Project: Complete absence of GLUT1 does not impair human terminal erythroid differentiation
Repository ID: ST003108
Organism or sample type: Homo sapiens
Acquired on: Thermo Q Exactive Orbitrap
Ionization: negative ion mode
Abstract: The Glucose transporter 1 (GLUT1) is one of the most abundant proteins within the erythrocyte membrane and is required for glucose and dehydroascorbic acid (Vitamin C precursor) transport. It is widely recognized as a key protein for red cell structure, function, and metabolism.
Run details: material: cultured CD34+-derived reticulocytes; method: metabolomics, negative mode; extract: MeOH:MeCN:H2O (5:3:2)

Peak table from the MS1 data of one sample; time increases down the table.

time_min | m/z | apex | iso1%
3.00 | 619.4827 | 8.4e3 | -
3.00 | 822.4371 | 5.8e3 | -
3.00 | 299.1491 | 5.5e3 | -
3.00 | 187.0601 | 8.7e3 | -
3.00 | 240.0814 | 8.0e3 | -
3.00 | 99.0072 | 6.5e3 | -
3.00 | 366.1649 | 5.4e3 | -
3.01 | 257.1390 | 7.0e3 | -
3.01 | 101.0592 | 6.9e3 | -
3.01 | 163.0600 | 6.9e3 | -
3.02 | 363.1849 | 1.1e4 | -
3.02 | 671.9489 | 9.2e3 | -
3.02 | 535.3498 | 9.0e3 | -
3.02 | 405.2859 | 8.7e3 | -
3.02 | 371.1377 | 6.9e3 | -
3.02 | 718.9879 | 6.9e3 | -
3.02 | 845.6094 | 6.3e3 | -
3.02 | 685.4622 | 5.7e4 | -
3.02 | 790.5390 | 5.4e4 | -
3.02 | 697.4623 | 4.4e4 | 78
3.02 | 723.4792 | 2.6e4 | -
3.02 | 866.4645 | 2.0e4 | -
3.02 | 709.4624 | 1.3e4 | 71
3.02 | 786.6722 | 9.3e3 | -
3.02 | 255.0874 | 8.1e3 | -
3.02 | 761.5795 | 7.9e3 | -
3.02 | 452.2934 | 7.6e3 | -
3.02 | 719.1487 | 7.5e3 | -
3.02 | 700.9831 | 7.1e3 | -
3.02 | 680.4772 | 6.3e3 | -
3.02 | 217.1074 | 5.9e3 | -
3.03 | 267.2327 | 3.2e4 | -
3.03 | 205.1590 | 1.1e4 | -
3.03 | 236.0957 | 9.3e3 | -
3.03 | 643.5761 | 8.9e3 | -
3.03 | 135.0491 | 6.5e3 | -
3.03 | 549.3828 | 6.2e3 | -
3.03 | 124.0389 | 5.2e3 | -
3.04 | 307.2641 | 4.6e4 | -
3.04 | 826.5598 | 3.0e4 | -
3.04 | 705.9799 | 1.0e4 | -
3.04 | 130.9427 | 9.8e3 | -
3.04 | 745.5569 | 9.2e3 | -
3.04 | 687.4746 | 8.9e3 | -
3.04 | 559.3391 | 8.7e3 | -
3.04 | 279.2326 | 8.3e3 | -
3.04 | 271.1186 | 6.1e3 | -
3.04 | 769.5485 | 7.4e3 | -
3.04 | 128.9315 | 7.1e3 | -
3.04 | 112.9977 | 6.4e3 | -
3.04 | 112.0024 | 5.9e3 | -
3.04 | 481.3015 | 5.8e3 | -
3.05 | 685.9643 | 4.8e4 | -
3.05 | 710.9724 | 3.8e4 | -
3.05 | 642.5750 | 3.1e4 | -
3.05 | 381.2284 | 2.6e4 | -
3.05 | 427.2336 | 2.0e4 | -
3.05 | 843.5503 | 1.3e4 | -
3.05 | 441.2492 | 1.3e4 | -
3.05 | 417.2050 | 1.1e4 | -
3.05 | 560.3300 | 1.0e4 | -
3.05 | 197.0133 | 8.7e3 | -
3.05 | 299.1491 | 5.8e3 | -
3.06 | 700.4814 | 2.3e4 | -
3.06 | 818.5302 | 1.2e4 | -
3.06 | 831.5945 | 1.2e4 | -
3.06 | 841.5775 | 9.1e3 | -
3.06 | 736.5266 | 8.8e3 | -
3.06 | 719.5341 | 8.5e3 | -
3.06 | 253.0929 | 6.7e3 | -
3.06 | 645.1302 | 5.0e4 | 52
3.06 | 297.0468 | 4.4e4 | -
3.06 | 314.0774 | 3.5e4 | -
3.06 | 315.0748 | 2.1e4 | -
3.06 | 655.1590 | 1.6e4 | 50
3.06 | 475.3904 | 1.2e4 | -
3.06 | 672.1490 | 9.3e3 | -
3.06 | 308.2675 | 8.9e3 | -
3.06 | 692.4704 | 8.6e3 | 105
3.06 | 581.3571 | 8.3e3 | -
3.06 | 539.3254 | 6.5e3 | -
3.06 | 752.5257 | 6.5e3 | -
3.06 | 183.0036 | 5.4e3 | -
3.07 | 159.0286 | 6.3e3 | -
3.07 | 762.5644 | 6.2e3 | -
3.07 | 150.0078 | 5.4e3 | -
3.08 | 479.3740 | 9.9e3 | -
3.08 | 236.0957 | 7.5e3 | -
3.08 | 595.3720 | 7.3e3 | -
3.08 | 255.1963 | 7.1e3 | -
3.08 | 330.2911 | 1.0e4 | -
3.09 | 130.0494 | 8.2e3 | -
3.09 | 173.0628 | 7.8e3 | -
3.09 | 112.0136 | 6.0e3 | -
3.09 | 278.1841 | 5.9e3 | -
3.10 | 118.9312 | 4.0e4 | -
3.10 | 158.9742 | 2.3e4 | -
3.10 | 537.3816 | 2.0e4 | -
3.10 | 126.9035 | 1.2e4 | -
3.10 | 155.1065 | 9.4e3 | -
3.10 | 125.8985 | 9.0e3 | -
3.10 | 122.0313 | 8.8e3 | -
3.10 | 195.0442 | 8.7e3 | -
3.10 | 229.1439 | 7.0e3 | -
3.10 | 337.2053 | 5.7e3 | -
3.10 | 163.0420 | 5.1e3 | -
3.10 | 213.0549 | 5.0e3 | -
3.10 | 599.5437 | 1.8e4 | -
3.10 | 585.3531 | 1.3e4 | -
3.10 | 745.5567 | 8.2e3 | -
3.10 | 228.2044 | 6.2e3 | -
3.10 | 487.4185 | 5.9e3 | -
3.10 | 150.0547 | 5.5e3 | -
3.11 | 791.5430 | 2.5e4 | -
3.12 | 239.1284 | 9.7e3 | -
3.12 | 111.0072 | 6.7e3 | -
3.13 | 513.3634 | 1.3e4 | -
3.13 | 848.4535 | 9.6e3 | -
3.13 | 161.0992 | 7.4e3 | -
3.13 | 135.9436 | 6.9e3 | -
3.13 | 366.1650 | 6.7e3 | -
3.13 | 170.0447 | 6.5e3 | -
3.14 | 761.5802 | 7.8e3 | -
3.14 | 677.4497 | 5.9e3 | -
3.15 | 417.3220 | 2.8e4 | 30
3.15 | 393.2773 | 2.5e4 | -
3.15 | 403.3060 | 2.5e4 | -
3.15 | 118.8981 | 9.4e3 | -
3.15 | 367.3577 | 3.7e4 | 26
3.15 | 162.9125 | 1.1e4 | -
3.15 | 227.0919 | 6.1e3 | -
3.16 | 150.0006 | 1.0e4 | -
3.16 | 215.1281 | 5.9e3 | -
3.17 | 655.4212 | 4.9e4 | 40
3.17 | 967.5699 | 2.9e4 | 52
3.17 | 479.3741 | 9.5e3 | -
3.17 | 146.9646 | 8.9e3 | -
3.17 | 125.8987 | 8.8e3 | -
3.17 | 227.0142 | 6.1e3 | -
3.17 | 702.5429 | 5.4e3 | -
3.17 | 333.2796 | 5.6e4 | 22
3.17 | 599.5437 | 2.6e4 | 49
3.17 | 752.5238 | 1.0e4 | -
3.17 | 131.0335 | 8.7e3 | -
3.17 | 341.1956 | 7.3e3 | -
3.17 | 816.4481 | 7.2e3 | -
3.17 | 596.1206 | 6.4e3 | -
3.17 | 127.0749 | 5.5e3 | -
3.18 | 259.1183 | 7.2e3 | -
3.18 | 173.0627 | 7.0e3 | -
3.18 | 393.3735 | 6.9e3 | -
3.18 | 155.1065 | 6.6e3 | -
3.18 | 239.0661 | 5.2e3 | -
3.19 | 297.2793 | 1.7e4 | -
3.19 | 394.2961 | 1.0e4 | -
3.19 | 876.5051 | 7.8e3 | -
3.19 | 677.4486 | 6.7e3 | -
3.19 | 203.0737 | 6.3e3 | -
3.20 | 536.3803 | 5.6e4 | -
3.20 | 706.5719 | 1.6e4 | -
3.20 | 692.4707 | 1.2e4 | -
3.20 | 535.3492 | 9.3e3 | -
3.20 | 257.1390 | 9.1e3 | -
3.20 | 384.2670 | 9.0e3 | -
3.20 | 408.3114 | 7.6e3 | -
3.20 | 311.2952 | 7.5e3 | -
3.20 | 179.9878 | 6.8e3 | -
3.20 | 754.5752 | 6.2e3 | -
3.20 | 213.0550 | 5.6e3 | -
3.20 | 241.1077 | 6.5e3 | -
3.21 | 832.6041 | 9.8e3 | -
3.21 | 313.1647 | 8.6e3 | -
3.21 | 169.0647 | 7.3e3 | -
3.21 | 374.2384 | 6.3e3 | -
3.21 | 337.2055 | 5.5e3 | -
3.22 | 295.2639 | 1.9e4 | -
3.22 | 96.0074 | 7.6e3 | -
3.22 | 271.1184 | 7.6e3 | -
3.22 | 560.3304 | 7.2e3 | -
3.22 | 357.1223 | 6.9e3 | -
3.22 | 199.0603 | 6.4e3 | -
3.22 | 645.1298 | 6.2e3 | -
3.22 | 405.2861 | 6.1e3 | -
3.22 | 175.0421 | 5.9e3 | -
3.22 | 656.4578 | 5.1e3 | -
3.23 | 578.3459 | 1.2e4 | -
3.23 | 369.2580 | 7.9e3 | -
3.23 | 168.0290 | 7.1e3 | -
3.23 | 817.4510 | 5.9e3 | -
3.23 | 822.6487 | 5.8e3 | -
3.23 | 426.1869 | 5.5e3 | -
3.24 | 571.4362 | 1.0e4 | -
3.24 | 611.3287 | 9.3e3 | -
3.24 | 737.4953 | 8.6e3 | -
3.24 | 755.5266 | 7.0e3 | -
3.24 | 721.1470 | 6.9e3 | -
3.24 | 211.1332 | 6.5e3 | -
3.24 | 709.5054 | 6.2e3 | -
3.24 | 850.4667 | 6.1e3 | -
3.24 | 287.1135 | 5.8e3 | -
